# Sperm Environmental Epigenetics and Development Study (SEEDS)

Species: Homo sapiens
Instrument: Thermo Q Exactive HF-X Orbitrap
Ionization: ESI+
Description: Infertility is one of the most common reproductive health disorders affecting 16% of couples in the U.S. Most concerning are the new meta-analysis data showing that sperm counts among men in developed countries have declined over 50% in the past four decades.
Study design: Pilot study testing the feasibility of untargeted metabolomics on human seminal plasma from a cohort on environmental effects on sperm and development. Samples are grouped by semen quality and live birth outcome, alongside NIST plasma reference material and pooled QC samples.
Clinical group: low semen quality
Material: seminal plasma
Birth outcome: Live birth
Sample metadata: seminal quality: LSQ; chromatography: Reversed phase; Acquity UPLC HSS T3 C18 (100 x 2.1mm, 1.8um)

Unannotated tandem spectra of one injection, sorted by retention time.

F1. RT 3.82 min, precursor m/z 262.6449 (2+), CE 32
60.045/205
65.776/103
70.065/117
84.080/168
110.072/205
173.128/178
187.108/223
231.066/999
245.078/202
251.150/174

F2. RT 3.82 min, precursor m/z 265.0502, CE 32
145.017/47
158.978/592
176.989/999
191.005/86
195.000/950
209.015/82
213.010/206
222.995/63
232.007/136
247.031/805

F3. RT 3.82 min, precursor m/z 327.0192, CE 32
98.984/51
168.923/32
194.104/999
195.064/25
195.107/961
208.957/25
238.968/62
263.004/49
281.013/635
299.023/45

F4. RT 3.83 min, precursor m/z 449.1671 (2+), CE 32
72.081/516
84.045/200
110.072/345
360.654/455
361.153/200
369.658/208
418.166/211
418.659/237
427.171/999
427.673/372

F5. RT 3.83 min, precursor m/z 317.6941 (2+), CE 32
84.081/390
110.071/115
130.086/97
263.176/105
272.181/128
286.178/321
286.679/121
295.185/148
317.694/999
350.233/138

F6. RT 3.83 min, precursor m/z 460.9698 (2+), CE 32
70.066/541
84.045/575
84.082/426
86.097/592
110.071/999
253.049/576
348.988/416
391.035/695
423.536/382
443.111/475

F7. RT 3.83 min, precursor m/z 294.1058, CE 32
123.045/265
129.103/142
130.050/315
165.054/214
197.929/128
248.092/312
251.974/130
258.137/199
276.144/311
294.104/999

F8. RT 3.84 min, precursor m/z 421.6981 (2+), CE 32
74.060/741
84.081/646
106.050/676
110.072/380
120.081/692
129.103/876
140.071/367
203.103/999
231.100/534
612.299/523

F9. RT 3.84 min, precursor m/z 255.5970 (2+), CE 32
72.081/405
84.081/196
129.102/999
192.055/469
240.133/256
247.084/226
254.032/248
255.597/346
257.161/550
272.044/742

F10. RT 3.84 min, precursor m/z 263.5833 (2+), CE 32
72.081/950
118.086/296
129.102/210
169.053/290
231.066/999
232.068/316
240.581/196
266.060/230
312.065/210
337.094/233

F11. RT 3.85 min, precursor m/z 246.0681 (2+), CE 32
112.113/295
158.118/908
183.912/999
191.075/275
199.945/272
213.960/310
217.954/428
219.053/418
228.058/402
265.042/431

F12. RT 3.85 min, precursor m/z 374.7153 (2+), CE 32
70.065/140
84.081/83
86.097/105
110.071/999
117.067/94
129.103/156
156.077/405
173.129/84
413.540/84
413.878/83

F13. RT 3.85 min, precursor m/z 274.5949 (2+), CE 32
60.081/243
71.049/657
85.028/999
113.060/992
120.081/295
131.070/212
144.102/129
214.574/398
215.092/509
235.578/465

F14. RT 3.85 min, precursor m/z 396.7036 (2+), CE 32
110.071/29
117.066/25
120.081/999
127.050/25
145.062/28
235.106/68
253.119/200
274.118/156
379.163/73
396.703/53

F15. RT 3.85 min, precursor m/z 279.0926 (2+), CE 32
72.081/999
118.086/312
149.023/911
210.936/554
234.972/514
236.969/284
252.984/399
261.151/597
263.584/768
265.043/344

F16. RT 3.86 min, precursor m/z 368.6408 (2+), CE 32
70.066/219
84.045/218
84.081/308
110.072/575
129.103/536
140.068/313
191.075/280
247.031/241
255.600/220
265.042/999

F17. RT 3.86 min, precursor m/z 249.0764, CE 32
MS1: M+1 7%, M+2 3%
91.098/6
231.066/48
244.766/6
249.077/999

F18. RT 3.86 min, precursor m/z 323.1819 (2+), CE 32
72.081/307
84.081/67
129.102/999
130.106/53
157.097/145
239.150/116
240.134/107
471.257/65
472.244/79
489.268/67

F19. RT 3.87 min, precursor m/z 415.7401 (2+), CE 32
72.081/562
75.044/185
129.102/173
136.062/999
137.064/524
143.118/170
147.076/207
171.113/122
268.105/398
269.107/791

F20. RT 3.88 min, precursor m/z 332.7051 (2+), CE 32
110.072/263
114.103/155
132.103/135
139.085/171
156.078/191
287.024/180
287.708/208
310.710/999
311.211/298
315.195/106

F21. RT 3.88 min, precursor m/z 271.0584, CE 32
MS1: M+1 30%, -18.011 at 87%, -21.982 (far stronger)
72.081/45
130.115/33
164.996/125
182.910/46
200.918/65
215.828/39
228.914/57
253.048/999
256.909/90

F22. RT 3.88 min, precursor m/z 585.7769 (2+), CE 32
84.045/73
84.081/68
101.071/67
110.072/151
129.102/112
172.072/156
271.140/63
529.225/72
577.260/102
585.773/999

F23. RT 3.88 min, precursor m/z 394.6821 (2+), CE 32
60.045/169
70.065/459
84.044/830
84.081/471
86.096/350
110.072/999
129.102/567
187.145/294
195.086/201
385.684/278

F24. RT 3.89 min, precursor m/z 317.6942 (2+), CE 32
84.081/526
86.097/300
110.073/322
156.078/460
264.184/290
281.017/331
286.179/375
295.704/293
317.692/999
350.239/263

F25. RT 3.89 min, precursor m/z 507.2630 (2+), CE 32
84.081/471
86.097/999
110.071/883
129.102/567
136.076/251
156.077/440
199.181/313
507.268/422
600.291/459
600.956/265

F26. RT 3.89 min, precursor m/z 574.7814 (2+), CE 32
84.044/424
88.040/350
101.071/528
106.050/436
129.102/412
144.077/363
172.072/999
193.082/808
216.099/399
271.140/922

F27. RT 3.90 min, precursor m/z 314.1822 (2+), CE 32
72.081/255
85.076/267
152.057/418
156.150/203
157.153/223
248.635/366
300.063/425
305.177/999
305.679/269
314.178/433

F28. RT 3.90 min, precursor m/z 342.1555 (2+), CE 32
72.081/799
152.057/170
226.104/180
234.613/280
235.114/117
286.152/117
292.624/124
296.108/98
342.157/999
584.228/176

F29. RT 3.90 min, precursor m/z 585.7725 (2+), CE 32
84.044/113
84.081/134
101.071/84
110.071/275
129.103/195
172.073/126
529.223/90
537.266/129
577.263/102
585.772/999

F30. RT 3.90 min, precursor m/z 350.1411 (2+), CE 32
72.081/999
84.081/807
110.071/483
127.929/508
159.027/422
336.938/515
654.417/433

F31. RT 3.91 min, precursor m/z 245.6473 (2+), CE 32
56.050/310
74.060/751
84.044/499
84.081/308
86.096/207
129.102/999
240.134/487
260.197/124
371.229/205
389.239/139

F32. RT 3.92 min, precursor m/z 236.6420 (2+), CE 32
56.050/485
84.045/787
84.081/341
86.096/199
129.102/999
222.123/92
223.064/207
240.134/405
260.197/86
371.229/141

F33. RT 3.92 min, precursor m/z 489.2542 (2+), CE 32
70.065/41
74.060/51
84.081/41
102.055/53
129.102/132
147.077/56
260.196/49
432.712/227
433.213/79
489.254/999

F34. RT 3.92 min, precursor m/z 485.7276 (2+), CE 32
84.045/253
84.081/473
102.055/179
106.050/540
110.071/392
120.081/999
129.102/611
140.071/216
476.723/965
477.223/377

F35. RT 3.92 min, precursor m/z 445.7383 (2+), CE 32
86.096/82
102.055/54
110.072/141
116.071/92
129.103/59
201.123/112
222.657/66
389.196/282
389.691/95
445.739/999

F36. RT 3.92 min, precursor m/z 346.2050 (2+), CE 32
84.081/701
110.072/213
156.078/211
183.085/142
245.112/197
246.116/443
277.086/169
286.180/333
317.696/214
346.207/999

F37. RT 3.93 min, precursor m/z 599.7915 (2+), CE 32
110.071/999
120.081/156
129.103/118
195.087/137
319.142/132
387.192/182
477.732/920
478.232/285
590.785/116
599.791/917

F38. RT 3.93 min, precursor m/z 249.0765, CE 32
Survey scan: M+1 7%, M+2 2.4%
56.020/6
86.097/10
149.173/6
231.068/46
249.077/999

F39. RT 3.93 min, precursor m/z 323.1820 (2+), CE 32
55.055/126
72.081/999
73.084/101
84.081/195
110.072/253
129.102/402
187.108/63
239.154/65
487.254/74
544.764/82

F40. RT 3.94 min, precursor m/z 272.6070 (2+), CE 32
84.081/327
86.096/933
202.911/404
230.908/268
241.589/356
250.594/908
258.900/999
284.069/266
312.065/479
351.076/309

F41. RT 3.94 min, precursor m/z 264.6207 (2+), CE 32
84.081/95
86.096/178
226.004/101
233.604/114
234.096/134
242.608/999
243.109/173
247.032/101
251.614/103
283.043/123

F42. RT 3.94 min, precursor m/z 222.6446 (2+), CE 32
120.081/435
207.032/256
209.012/64
225.043/999
227.022/72

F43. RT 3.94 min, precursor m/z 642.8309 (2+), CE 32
105.066/72
110.072/497
129.103/130
171.149/75
209.140/68
486.255/132
633.827/56
634.324/57
642.831/999
846.367/47

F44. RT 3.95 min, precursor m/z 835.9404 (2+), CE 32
201.125/49
709.888/50
758.399/74
758.905/39
767.409/251
767.905/209
768.395/47
778.398/36
827.422/51
835.928/999

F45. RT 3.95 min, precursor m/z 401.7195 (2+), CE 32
70.065/343
84.081/153
110.072/834
111.074/128
120.081/999
121.084/264
129.103/137
136.076/213
195.088/127
478.730/139

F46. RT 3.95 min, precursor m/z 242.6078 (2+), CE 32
86.097/195
104.107/209
110.072/109
183.912/999
184.914/102
196.920/167
197.129/168
201.923/325
227.939/381
229.003/202

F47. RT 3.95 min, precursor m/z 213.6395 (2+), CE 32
88.076/185
95.013/293
110.071/294
167.089/149
170.081/249
183.912/691
185.104/999
198.985/178
201.924/248
203.939/166

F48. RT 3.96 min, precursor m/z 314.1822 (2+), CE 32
110.073/141
116.071/166
248.636/158
282.053/258
298.045/96
300.063/999
301.059/112
305.180/346
305.684/133
314.181/218

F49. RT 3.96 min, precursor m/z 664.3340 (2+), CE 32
110.071/125
129.102/165
130.050/56
147.077/79
187.108/49
534.759/80
582.295/72
591.300/112
606.822/67
664.334/999

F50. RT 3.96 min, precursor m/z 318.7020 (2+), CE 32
84.081/354
110.072/152
156.077/92
265.191/83
273.190/110
287.187/262
287.687/89
296.193/114
318.702/999
352.248/114

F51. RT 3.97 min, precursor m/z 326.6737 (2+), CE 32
74.060/999
84.045/685
84.081/308
86.097/249
110.072/335
203.104/397
210.114/350
308.664/299
317.668/759
318.172/272

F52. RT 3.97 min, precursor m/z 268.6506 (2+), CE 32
86.096/394
122.097/524
181.145/288
186.092/627
204.102/509
222.112/252
225.134/248
232.097/999
250.107/346
268.651/443

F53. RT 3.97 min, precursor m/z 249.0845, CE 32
84.959/116
174.900/191
231.065/999
234.952/277

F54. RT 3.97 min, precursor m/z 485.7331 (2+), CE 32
72.081/230
84.044/157
110.072/999
129.102/170
136.076/139
239.150/129
378.684/253
419.213/148
476.723/130
485.733/762

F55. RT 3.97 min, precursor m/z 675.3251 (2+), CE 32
110.071/21
187.108/43
609.301/31
617.812/215
618.310/97
666.320/18
666.816/60
667.312/28
675.326/999
721.360/20

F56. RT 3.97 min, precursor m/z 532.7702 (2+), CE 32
102.055/61
110.071/54
147.077/81
187.144/210
461.548/148
461.879/90
476.229/205
476.729/62
532.771/999
691.821/96

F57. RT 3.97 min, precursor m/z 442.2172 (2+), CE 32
84.045/302
84.081/376
86.096/287
110.071/999
129.102/569
130.050/414
147.077/366
369.680/399
404.882/385
437.222/557

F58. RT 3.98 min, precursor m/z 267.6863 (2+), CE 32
72.081/183
91.054/202
120.081/354
158.097/163
186.092/617
204.102/535
222.113/274
232.097/999
236.169/170
250.107/390

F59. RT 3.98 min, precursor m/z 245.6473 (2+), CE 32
56.050/290
74.060/678
84.044/503
84.081/261
86.097/252
129.102/999
240.135/491
260.198/169
371.229/250
389.240/134

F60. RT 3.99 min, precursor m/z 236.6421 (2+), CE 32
73.047/125
107.053/89
129.103/92
188.969/93
192.964/118
204.965/151
206.980/142
207.071/217
222.979/241
223.064/999
